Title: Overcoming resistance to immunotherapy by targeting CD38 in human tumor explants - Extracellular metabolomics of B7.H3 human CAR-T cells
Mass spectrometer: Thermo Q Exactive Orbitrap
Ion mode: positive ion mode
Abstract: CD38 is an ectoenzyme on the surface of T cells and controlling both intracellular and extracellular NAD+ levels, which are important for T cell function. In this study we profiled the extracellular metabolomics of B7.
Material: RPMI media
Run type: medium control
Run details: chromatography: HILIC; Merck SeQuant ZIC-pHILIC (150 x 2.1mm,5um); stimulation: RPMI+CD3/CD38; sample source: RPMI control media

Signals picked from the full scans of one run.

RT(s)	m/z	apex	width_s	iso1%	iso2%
845	185.127	1.6e7	25	-	-
845	175.180	3.8e6	14	-	-
846	175.127	1.3e7	23	-	-
846	127.098	8.5e6	13	6	-
846	175.125	8.1e6	21	-	-
846	175.129	5.4e6	28	-	-
848	175.112	9.6e6	15	-	-
852	386.207	4.5e6	31	-	-
854	197.101	9.6e6	33	7	-
869	189.135	2.9e7	19	8	-
909	132.102	8.5e6	175	-	-
909	118.086	6.5e6	194	-	-
909	156.077	4.1e6	166	-	-
954	147.077	9.9e6	5	5	-
954	130.050	8.1e6	5	6	-
966	175.119	3.1e7	20	-	-
1040	165.087	3.1e7	21	6	1
1054	130.958	4.3e6	9	-	-
1056	128.957	8.7e6	27	-	-
1056	128.960	4.3e6	14	-	-
1057	341.885	5.2e6	30	-	-
1058	800.812	5.8e6	27	17	-
1059	486.865	1.5e7	29	8	-
1059	884.794	4.4e6	24	17	-
1060	128.954	7.3e8	34	1	-
1060	234.918	2.2e8	32	3	-
1060	168.946	8.1e7	34	-	-
1060	318.900	3.2e7	31	4	-
1060	402.882	2.8e7	29	-	-
1060	508.847	1.7e7	26	7	3
1060	592.829	1.4e7	26	7	5
1060	252.928	1.3e7	33	4	-
1060	654.830	1.2e7	25	11	-
1060	464.883	1.1e7	30	-	-
1060	296.918	1.0e7	33	5	-
1060	698.793	1.0e7	25	9	5
1060	632.847	9.0e6	26	10	5
1060	548.866	8.3e6	26	-	-
1060	526.884	6.7e6	30	9	-
1060	212.936	4.3e6	32	-	-
1062	274.910	2.2e8	32	-	-
1062	340.882	1.3e8	30	-	-
1062	380.875	8.8e7	29	-	-
1062	446.846	6.4e7	27	5	2
1062	486.839	3.5e7	26	6	-
1062	552.811	3.2e7	26	6	4
1062	424.865	2.8e7	29	-	-
1062	570.847	1.5e7	29	8	4
1062	530.829	1.4e7	26	7	4
1062	636.793	1.3e7	26	7	-
1062	614.811	1.2e7	25	-	-
1062	358.893	1.2e7	30	-	-
1062	676.811	1.2e7	25	10	4
1062	314.903	1.2e7	31	4	-
1062	592.803	1.1e7	26	6	7
1062	658.775	1.0e7	25	8	5
1062	716.830	7.9e6	25	13	-
1062	822.794	7.1e6	24	-	-
1062	720.775	6.4e6	23	-	-
1062	782.776	6.3e6	24	-	-
1062	906.777	5.0e6	25	-	-
1062	764.738	4.8e6	23	-	-
1063	420.867	7.0e6	29	5	-
1063	760.793	5.0e6	23	-	-
1065	738.812	7.5e6	25	-	-
1065	275.914	5.5e6	31	-	-
1065	804.758	5.2e6	24	-	-
1065	130.958	4.7e6	25	-	-
1067	128.959	5.8e6	31	-	-
1068	208.939	1.9e7	32	-	-
1068	354.895	3.8e6	30	-	-
1073	128.949	4.7e6	13	-	-
1073	276.914	3.8e6	31	-	-
1080	502.813	4.1e6	9	8	8
1082	396.849	1.2e7	11	4	6
1082	462.821	7.3e6	10	7	7
1082	78.956	6.6e6	5	-	-
1082	418.857	4.2e6	10	5	-
1083	250.892	4.2e7	13	3	7
1083	290.884	3.5e7	13	2	7
1083	356.856	1.9e7	11	3	7
1083	334.874	5.5e6	13	4	8
1084	184.920	1.7e7	15	1	8
1086	412.823	5.1e6	12	6	13
1087	144.928	1.3e8	10	1	7
1087	306.858	1.4e7	13	3	13
1087	372.830	8.0e6	13	4	14
1087	94.930	4.0e6	6	-	-
1089	266.866	1.9e7	15	3	14
1089	78.956	9.6e6	16	-	-
1090	200.894	7.7e6	15	2	16
1090	322.832	5.4e6	14	3	21
1091	160.902	5.5e7	16	1	14
1091	282.840	7.4e6	15	-	-
1095	176.875	1.2e7	15	1	20
1095	94.930	9.0e6	14	-	-
1115	175.119	4.9e6	24	-	-
1160	118.086	5.2e6	112	-	-
1168	175.119	8.4e6	71	7	-
1192	175.119	7.1e6	5	-	-
